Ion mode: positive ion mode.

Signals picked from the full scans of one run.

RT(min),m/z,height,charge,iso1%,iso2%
8.15,808.873,3.4e3,-,-,-
8.15,378.212,3.2e3,-,-,-
8.15,283.261,2.8e3,-,-,-
8.15,700.492,2.6e3,-,-,-
8.15,494.317,1.0e4,1,18,-
8.15,357.137,8.2e3,-,-,-
8.15,713.443,5.6e3,-,-,-
8.15,818.596,4.2e3,1,37,-
8.15,670.420,3.9e3,-,-,-
8.15,349.183,3.5e3,-,-,-
8.15,378.207,3.1e3,-,-,-
8.16,667.485,4.3e3,1,35,-
8.17,681.576,9.9e3,1,43,-
8.17,220.026,4.5e3,-,-,-
8.17,813.673,3.4e3,-,-,-
8.17,196.314,4.8e3,-,-,-
8.17,218.148,3.8e3,-,-,-
8.17,158.154,3.8e3,-,-,-
8.18,197.172,2.2e4,-,-,-
8.18,744.556,1.5e4,-,-,-
8.18,651.564,6.4e3,1,40,11
8.19,185.115,7.4e3,-,-,-
8.19,220.023,4.6e3,-,-,-
8.19,292.113,2.6e3,-,-,-
8.20,383.203,1.1e4,-,-,-
8.20,772.613,3.0e3,-,-,-
8.20,623.450,2.9e3,2,62,-
8.20,770.573,6.3e3,-,-,-
8.20,516.391,4.3e3,-,-,-
8.20,218.151,3.3e3,-,-,-
8.21,512.503,1.4e4,1,33,6
8.21,271.154,2.7e3,-,-,-
8.22,354.284,7.5e3,-,-,-
8.22,236.073,6.6e3,-,-,-
8.22,719.627,5.8e3,-,-,-
8.22,601.438,3.4e3,2,51,-
8.22,421.232,2.8e3,-,-,-
8.22,428.335,6.7e3,-,-,-
8.22,604.436,3.0e3,-,-,-
8.23,474.302,4.7e3,-,-,-
8.23,451.317,1.6e4,1,21,-
8.23,400.304,4.5e3,-,-,-
8.23,230.141,3.3e3,-,-,-
8.23,399.250,3.2e3,-,-,-
8.23,579.423,3.0e3,2,56,-
8.23,848.542,2.7e3,-,-,-
8.24,560.414,3.6e3,-,-,-
8.25,494.565,9.7e3,1,33,-
8.26,247.167,4.6e3,-,-,-
8.26,557.415,2.8e3,2,66,-
8.27,445.335,4.4e3,-,-,-
8.27,280.095,3.5e3,-,-,-
8.28,450.291,8.5e3,-,-,-
8.28,359.240,7.5e3,-,-,-
8.28,747.606,3.6e3,-,-,-
8.28,535.399,2.9e3,2,63,-
8.28,236.073,6.5e3,-,-,-
8.29,568.566,2.6e3,1,38,-
8.30,229.139,8.9e3,-,-,-
8.30,336.326,8.8e3,1,22,-
8.30,513.388,2.6e3,2,50,-
8.30,406.264,6.8e3,-,-,-
8.31,568.428,2.0e4,1,38,-
8.31,610.575,5.0e3,1,36,-
8.31,867.539,4.5e3,-,-,-
8.31,516.383,4.5e3,-,-,-
8.32,279.092,1.8e4,-,-,-
8.32,724.520,8.1e3,-,-,-
8.32,165.112,3.8e3,-,-,-
8.33,149.082,5.0e3,-,-,-
8.33,812.614,6.4e3,-,-,-
8.33,218.151,3.1e3,-,-,-
8.34,218.148,3.1e3,-,-,-
8.35,236.073,6.7e3,-,-,-
8.35,220.023,4.5e3,-,-,-
8.37,166.104,6.4e3,-,-,-
8.37,792.582,4.4e3,-,-,-
8.37,850.549,3.8e3,-,-,-
8.37,677.556,3.0e3,-,-,-
8.37,312.091,6.1e3,1,20,21
8.38,723.521,3.6e3,-,-,-
8.38,341.305,3.6e3,-,-,-
8.39,633.149,1.3e4,1,52,39
8.39,371.100,6.4e3,1,37,23
8.39,355.067,5.7e3,1,36,-
8.39,248.055,4.4e3,-,-,-
8.39,767.566,4.3e3,-,-,-
8.39,445.116,2.8e3,1,38,-
8.40,445.123,2.5e3,-,-,-
8.40,425.214,7.7e3,-,-,-
8.40,665.463,5.7e3,-,-,-
8.41,229.142,8.9e3,-,-,-
8.41,230.138,3.1e3,-,-,-
8.42,766.565,1.1e4,-,-,-
8.42,566.414,2.7e3,1,38,-
8.43,136.021,5.8e3,-,-,-
8.43,820.611,3.5e3,-,-,-
8.44,236.070,6.5e3,-,-,-
8.44,150.102,4.3e3,-,-,-
8.44,218.151,3.0e3,-,-,-
8.44,110.071,5.7e3,-,-,-
8.44,744.555,5.1e3,-,-,-
8.45,217.104,8.2e3,-,-,-
8.45,292.114,2.6e3,1,31,-
8.45,708.505,1.7e4,1,43,11
8.45,522.595,1.3e4,1,39,9
8.45,776.584,5.4e3,-,-,-
8.46,305.157,3.8e3,-,-,-
8.46,685.434,9.7e3,-,-,-
8.47,737.513,6.5e3,1,41,12
8.47,445.338,2.8e3,-,-,-
8.47,236.073,6.4e3,-,-,-
8.47,607.392,2.9e3,-,-,-
8.47,280.095,2.7e3,-,-,-
8.48,567.377,6.2e3,-,-,-
8.48,686.438,4.5e3,-,-,-
8.48,688.535,2.0e4,1,37,10
8.48,235.043,2.7e3,-,-,-
8.49,516.384,3.1e3,-,-,-
8.49,164.116,2.9e3,-,-,-
8.50,693.490,1.1e4,1,37,10
8.50,359.243,6.9e3,-,-,-
8.50,767.575,3.2e3,-,-,-
8.50,649.465,2.0e4,1,33,7
8.50,706.595,2.6e3,-,-,-
8.51,332.333,1.7e4,-,-,-
8.51,209.201,1.5e4,-,-,-
8.51,312.329,1.4e4,-,-,-
8.51,280.099,7.8e3,-,-,-
8.51,504.346,3.9e3,-,-,-
8.51,218.148,2.8e3,-,-,-
8.52,471.332,4.1e3,-,-,-
8.52,628.515,3.6e3,-,-,-
8.52,735.569,2.8e3,-,-,-
8.52,556.457,1.8e4,1,34,7
8.52,229.139,9.8e3,-,-,-
8.52,584.486,5.6e3,1,38,-
8.52,540.462,5.0e3,1,32,-
8.52,271.151,3.0e3,-,-,-
8.53,473.361,7.8e3,1,27,-
8.53,512.429,6.5e3,-,-,-
8.53,638.606,3.2e3,1,51,-
8.53,767.568,2.7e3,-,-,-
8.54,220.026,4.9e3,-,-,-
8.56,247.167,3.8e3,-,-,-
8.56,280.095,2.6e3,-,-,-
8.58,689.557,3.0e3,-,-,-
8.59,413.474,1.3e4,-,-,-
8.59,149.023,1.1e4,-,-,-
8.59,429.241,5.7e3,1,23,12
8.59,121.028,4.0e3,-,-,-
8.59,167.033,3.0e3,-,-,-
8.61,230.141,2.9e3,-,-,-
8.63,359.242,5.5e3,-,-,-
8.64,234.040,2.0e4,-,-,-
8.64,220.023,5.0e3,1,16,-
8.64,427.307,3.1e3,-,-,-
8.65,669.415,3.7e3,-,-,-
8.65,754.535,2.0e4,1,40,-
8.65,401.342,3.7e3,1,33,-
8.65,235.043,3.0e3,-,-,-
8.65,301.076,2.9e3,-,-,-
8.66,158.153,2.8e3,-,-,-
8.66,403.238,3.3e3,1,33,-
8.67,459.300,6.9e3,1,28,9
8.67,504.360,2.9e3,1,34,-
8.67,481.285,2.7e3,-,-,-
8.68,550.627,8.0e3,1,39,-
8.69,354.282,4.0e3,1,32,-
8.69,427.301,2.9e3,-,-,-
8.71,406.268,3.1e3,-,-,-
8.72,354.286,3.8e3,-,-,-
8.72,762.600,4.0e3,-,-,-
8.72,164.116,2.6e3,-,-,-
8.75,321.313,5.6e3,1,23,-
8.78,229.139,6.9e3,-,-,-
8.78,220.026,4.8e3,-,-,-
8.80,664.456,3.1e3,-,-,-
8.81,762.587,3.0e3,-,-,-
8.83,236.070,3.7e3,-,-,-
8.83,312.326,1.0e4,1,21,-
8.83,810.603,5.2e3,-,-,-
8.83,625.390,3.0e3,-,-,-
8.87,441.296,4.3e3,1,29,-
8.87,787.601,3.0e3,-,-,-
8.87,419.314,3.0e3,1,32,-
8.90,220.026,5.0e3,-,-,-
8.91,520.508,6.3e3,1,32,9
8.91,754.536,4.9e3,-,-,-
8.98,783.574,4.6e3,-,-,-
9.00,312.329,1.6e4,-,-,-
9.00,332.334,1.6e4,-,-,-
9.00,393.212,1.2e4,-,-,-
9.00,310.312,1.1e4,-,-,-
9.00,316.931,7.0e3,-,-,-
9.00,167.993,5.9e3,-,-,-
9.00,280.096,5.5e3,-,-,-
9.00,270.049,4.8e3,-,-,-
9.00,212.073,4.1e3,-,-,-
9.00,382.314,3.9e3,-,-,-
9.00,313.328,3.0e3,-,-,-
9.00,179.064,2.8e3,-,-,-
9.00,199.965,2.7e3,-,-,-
9.01,734.565,3.7e3,-,-,-
9.02,220.023,5.2e3,-,-,-
9.03,359.236,3.2e3,-,-,-
9.06,235.043,2.9e3,-,-,-
9.06,236.073,3.8e3,-,-,-
9.08,217.104,5.8e3,-,-,-
9.12,185.114,4.5e3,-,-,-
9.21,236.073,3.7e3,-,-,-
9.21,190.958,2.9e3,-,-,-
9.23,806.563,5.8e3,-,-,-
9.24,188.957,3.4e3,-,-,-
9.25,217.104,5.8e3,-,-,-
9.27,147.931,1.7e4,-,-,-
9.30,149.931,1.7e4,1,3,-
9.36,810.605,3.4e3,-,-,-
9.36,102.091,3.1e3,-,-,-
9.39,185.111,4.3e3,-,-,-
9.42,248.059,3.2e3,-,-,-
9.46,217.104,7.4e3,-,-,-
9.47,236.073,4.1e3,1,14,-
9.50,284.298,2.1e4,-,-,-
9.50,141.000,7.0e3,-,-,-
9.50,318.930,4.1e3,-,-,-
9.50,133.063,3.4e3,-,-,-
9.50,147.089,2.9e3,-,-,-
9.51,109.075,5.9e3,-,-,-
9.51,808.579,4.6e3,-,-,-
9.51,494.319,3.5e3,-,-,-
9.52,166.106,6.4e3,-,-,-
9.52,785.585,3.0e3,-,-,-
9.52,734.567,2.8e3,-,-,-
9.53,229.140,7.6e3,-,-,-
9.53,123.091,1.3e4,-,-,-
9.53,236.073,4.4e3,-,-,-
9.55,806.570,4.0e3,-,-,-
9.56,532.400,1.2e4,1,30,-
9.57,220.023,5.1e3,-,-,-
9.60,236.070,4.0e3,-,-,-
9.62,235.043,2.7e3,-,-,-
9.62,806.564,3.8e3,-,-,-
9.67,220.026,4.9e3,-,-,-
9.69,166.104,6.4e3,-,-,-
9.71,669.414,2.6e3,-,-,-
9.72,811.600,2.7e3,-,-,-
9.76,832.580,4.3e3,-,-,-
9.77,235.043,2.9e3,-,-,-
9.78,236.073,4.5e3,-,-,-
9.80,166.108,6.5e3,-,-,-
9.81,236.070,4.3e3,-,-,-
9.81,190.109,2.6e3,-,-,-
9.84,349.183,2.6e3,-,-,-
9.85,220.023,5.1e3,-,-,-
9.89,416.362,2.8e3,1,32,-
9.92,738.548,3.4e3,1,47,23
9.97,236.073,4.9e3,-,-,-
9.98,137.107,4.0e3,-,-,-
9.98,218.151,2.7e3,-,-,-
9.99,164.117,2.9e3,-,-,-
10.00,141.001,9.5e3,-,-,-
10.00,312.328,9.2e3,-,-,-
10.00,167.993,6.3e3,-,-,-
10.00,310.307,6.1e3,-,-,-
10.00,382.314,3.5e3,-,-,-
10.00,179.063,3.1e3,-,-,-
10.00,122.096,2.6e3,-,-,-
10.01,166.105,6.5e3,-,-,-
10.01,810.596,6.5e3,-,-,-
10.01,450.290,3.4e3,1,19,-
10.01,247.167,2.7e3,-,-,-
10.01,359.241,5.5e3,-,-,-
10.03,217.104,9.8e3,-,-,-
10.03,229.139,8.3e3,-,-,-
10.04,248.055,3.6e3,-,-,-
10.06,149.081,5.0e3,-,-,-
10.07,218.151,2.8e3,-,-,-
10.11,406.263,2.6e3,-,-,-
10.13,163.096,2.7e3,-,-,-
10.15,787.602,4.1e3,-,-,-
10.15,806.567,3.0e3,1,50,-
10.15,218.151,2.6e3,-,-,-
10.15,518.494,7.8e3,1,35,8
10.16,558.484,1.0e4,1,38,-
10.16,492.479,3.3e3,1,43,-
10.17,165.112,3.8e3,-,-,-
10.21,429.373,1.4e4,-,-,-
10.22,430.378,8.3e3,-,-,-
10.22,218.151,2.9e3,-,-,-
10.23,247.167,2.9e3,-,-,-
10.23,226.952,2.8e3,-,-,-
10.25,220.023,5.2e3,-,-,-
10.26,787.609,3.1e3,-,-,-
10.27,236.070,5.0e3,-,-,-
10.34,236.073,5.1e3,-,-,-
10.36,166.101,5.3e3,-,-,-
10.37,226.952,3.2e3,-,-,-
10.38,218.151,3.0e3,-,-,-
10.38,236.070,5.2e3,-,-,-
10.39,760.586,1.2e4,-,-,-
10.41,405.259,9.5e3,-,-,-
10.43,236.070,6.0e3,-,-,-
10.43,247.167,2.8e3,-,-,-
10.43,148.083,3.6e3,-,-,-
10.47,194.153,8.0e3,1,16,-
10.48,248.059,3.4e3,-,-,-
10.48,218.151,2.6e3,-,-,-
10.48,312.151,2.7e3,-,-,-
10.49,164.116,2.9e3,-,-,-
10.49,152.117,2.6e3,-,-,-
10.50,138.102,7.1e3,-,-,-
10.50,312.327,1.2e4,-,-,-
10.50,393.213,7.4e3,-,-,-
10.50,167.994,7.2e3,-,-,-
10.50,280.099,5.6e3,-,-,-
10.50,382.312,3.6e3,-,-,-
10.50,371.354,2.8e3,-,-,-
10.51,111.091,1.2e4,-,-,-
10.51,150.101,6.4e3,-,-,-
10.51,274.273,2.8e3,-,-,-
10.53,97.075,6.7e3,-,-,-
10.56,194.150,7.3e3,1,12,-
10.58,149.929,1.2e4,-,-,-
10.58,185.113,8.0e3,-,-,-
10.58,254.138,5.6e3,-,-,-
10.58,326.875,5.6e3,-,-,-
10.58,100.111,4.5e3,-,-,-
10.58,338.340,3.9e3,1,25,-
10.58,177.113,3.7e3,-,-,-
10.58,337.104,3.3e3,-,-,-
10.58,361.233,1.8e4,-,-,-
10.58,236.070,1.5e4,-,-,-
10.58,359.240,1.4e4,-,-,-
10.58,121.966,1.3e4,-,-,-
10.58,217.104,1.2e4,-,-,-
10.58,229.140,9.9e3,-,-,-
10.58,218.148,6.5e3,-,-,-
10.58,301.076,6.3e3,1,21,-
10.58,123.963,6.2e3,-,-,-
10.58,425.212,5.7e3,-,-,-
10.58,441.297,4.4e3,-,-,-
10.58,62.930,4.2e3,-,-,-
10.58,714.447,3.9e3,-,-,-
10.58,191.127,3.4e3,-,-,-
10.58,879.739,3.4e3,1,58,-
10.58,316.928,3.2e3,-,-,-
10.58,175.097,2.6e3,-,-,-
10.59,148.086,9.9e3,-,-,-
10.59,576.409,8.2e3,-,-,-
10.59,532.384,6.8e3,-,-,-
10.59,189.112,5.4e3,-,-,-
10.59,207.124,4.4e3,-,-,-
10.59,162.102,4.2e3,-,-,-
10.59,802.535,2.1e4,-,-,-
10.59,749.512,1.8e4,-,-,-
10.59,437.234,1.5e4,-,-,-
10.59,524.272,1.3e4,-,-,-
10.59,897.539,1.1e4,-,-,-
10.59,291.888,9.9e3,-,-,-
10.59,309.087,8.5e3,-,-,-
10.59,213.112,3.4e3,-,-,-
10.60,818.593,1.8e4,1,25,-
10.60,912.517,1.6e4,-,-,-
10.60,858.590,1.6e4,-,-,-
10.60,797.515,1.4e4,-,-,-
10.60,721.472,1.2e4,-,-,-
10.60,922.554,7.5e3,-,-,-
10.60,821.527,7.1e3,-,-,-
10.60,866.509,6.3e3,-,-,-
10.60,803.519,6.3e3,-,-,-
10.60,859.612,5.6e3,-,-,-
10.60,494.810,2.1e4,-,-,-
10.60,842.518,1.9e4,-,-,-
10.60,728.523,1.9e4,-,-,-
10.60,385.902,1.8e4,-,-,-
10.60,805.076,1.6e4,-,-,-
10.60,458.852,1.6e4,-,-,-
10.60,750.037,1.6e4,-,-,-
10.60,784.867,1.5e4,-,-,-
10.60,752.054,1.5e4,-,-,-
10.60,383.787,1.4e4,2,67,-
10.60,765.546,1.4e4,2,89,-
10.60,860.614,1.3e4,1,82,-
10.60,785.069,1.2e4,-,-,-
10.60,387.268,1.1e4,-,-,-
10.60,257.939,1.1e4,-,-,-
10.60,894.543,9.8e3,-,-,-
10.60,777.063,9.1e3,-,-,-
10.60,240.965,8.9e3,-,-,-
10.60,784.066,8.5e3,-,-,-
10.60,223.987,8.1e3,-,-,-
10.60,773.059,6.9e3,-,-,-
10.60,417.794,6.7e3,-,-,-
10.60,316.723,5.1e3,-,-,-
10.61,410.759,2.2e4,2,50,-
10.61,381.740,2.2e4,2,47,-
10.61,743.528,2.1e4,-,-,-
10.61,773.612,2.1e4,-,-,-
10.61,717.589,2.1e4,-,-,-
